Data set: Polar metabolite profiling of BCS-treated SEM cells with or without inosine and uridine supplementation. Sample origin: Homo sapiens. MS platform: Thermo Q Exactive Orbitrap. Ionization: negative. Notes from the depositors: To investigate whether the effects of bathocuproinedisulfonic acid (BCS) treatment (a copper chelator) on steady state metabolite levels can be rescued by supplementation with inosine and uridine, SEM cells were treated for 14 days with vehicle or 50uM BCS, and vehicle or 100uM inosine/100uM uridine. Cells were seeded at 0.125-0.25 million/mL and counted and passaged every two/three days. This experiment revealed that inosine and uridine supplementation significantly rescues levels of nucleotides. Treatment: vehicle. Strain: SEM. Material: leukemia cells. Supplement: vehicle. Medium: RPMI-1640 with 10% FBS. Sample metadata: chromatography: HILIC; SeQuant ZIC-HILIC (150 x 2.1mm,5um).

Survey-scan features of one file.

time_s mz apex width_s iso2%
606 117.021 1.8e6 15 -
607 135.031 4.2e8 21 1
607 207.015 1.0e8 19 -
607 415.036 4.4e6 20 3
607 75.009 3.5e6 27 -
609 423.022 2.2e8 35 4
609 422.026 5.5e7 34 -
609 565.048 4.6e6 15 5
609 135.035 2.2e6 23 -
610 456.992 2.9e6 26 -
615 263.475 3.5e6 22 -
615 735.981 2.4e6 19 -
616 505.988 1.4e7 22 4
617 527.957 4.4e6 24 15
617 380.064 2.4e6 17 -
618 378.036 2.6e6 24 -
623 379.032 1.0e7 28 -
624 363.037 7.2e6 24 3
625 362.041 1.8e6 24 -
632 119.000 3.2e6 5 -
639 119.000 7.0e6 13 1
642 335.006 5.7e6 14 3
651 335.043 5.1e6 19 -
655 88.988 1.0e7 5 -
655 425.038 1.0e7 12 3
655 424.041 2.5e6 12 -
657 165.041 1.3e7 17 1
657 209.031 7.8e6 17 -
657 267.035 2.7e6 16 -
658 136.034 1.9e6 8 -
659 303.999 1.9e6 13 -
661 304.996 7.2e6 12 2
662 88.988 4.8e7 7 1
662 307.011 5.9e6 13 3
663 220.940 7.8e6 13 3
663 148.956 2.1e6 12 -
664 88.988 4.8e7 12 1
664 298.917 2.8e6 11 -
670 96.960 2.6e6 11 -
674 96.960 4.1e6 4 -
674 205.000 2.8e6 17 2
675 409.043 4.9e6 26 4
678 96.960 5.5e6 14 -
684 391.032 3.0e6 32 -
685 191.021 1.9e7 21 -
687 482.961 3.6e6 23 3
688 111.010 2.0e6 33 -
689 154.016 2.9e6 21 -
696 88.988 2.0e6 8 -
700 94.981 3.5e6 49 -
707 381.048 1.5e7 18 3
707 363.037 7.2e6 22 3
707 380.052 3.6e6 18 -
707 362.041 1.9e6 24 -
713 153.998 7.2e7 7 -
713 197.976 2.0e6 17 -
713 111.010 2.0e6 7 -
714 394.965 6.8e7 5 8
714 257.981 1.3e7 5 13
714 306.985 6.4e6 5 7
714 138.987 2.7e6 5 -
714 110.992 2.1e6 15 -
714 96.960 2.0e6 14 -
716 129.021 7.2e6 20 -
717 197.987 4.3e8 19 5
717 173.010 7.0e6 17 -
717 152.990 6.9e6 15 6
717 94.981 3.5e6 13 -
717 122.992 2.6e6 18 22
719 153.998 9.5e7 13 4
719 124.000 1.3e7 17 -
719 106.997 7.0e6 8 8
719 108.005 2.1e6 15 8
720 151.995 2.4e6 18 26
723 106.997 5.0e6 7 -
732 394.964 2.8e8 5 9
732 257.981 4.4e7 5 17
732 306.985 3.4e7 5 8
732 138.987 6.0e6 5 -
732 492.931 4.3e6 5 -
732 169.993 3.9e6 5 5
732 135.031 3.5e6 43 -
732 229.987 3.1e6 6 -
732 276.987 2.1e6 5 -
732 391.032 2.0e6 5 -
732 260.992 2.0e6 5 -
738 337.041 5.4e6 14 3
739 116.984 8.3e6 24 -
742 94.981 3.4e6 77 -
754 189.005 8.5e6 14 1
764 347.026 1.3e7 19 3
776 127.005 4.8e6 20 1
783 337.041 6.0e6 17 3
788 320.062 1.1e7 12 2
788 302.052 4.9e6 13 2
799 289.020 3.0e6 16 2
806 94.981 3.2e6 10 -
816 94.981 3.2e6 11 -
824 347.026 6.4e6 19 3
836 94.981 3.1e6 6 -
840 173.105 3.2e6 25 -
843 94.981 3.3e6 11 -
849 94.981 3.3e6 13 -
863 94.981 3.2e6 12 -
903 94.981 3.3e6 53 -
904 410.960 1.8e7 23 8
940 94.981 3.1e6 6 -
949 94.981 3.2e6 15 -
973 94.981 3.2e6 29 -
985 94.981 3.2e6 9 -
993 94.981 3.2e6 7 -
1005 94.981 3.2e6 23 -
1028 94.981 3.1e6 7 -
1036 94.981 2.9e6 6 -
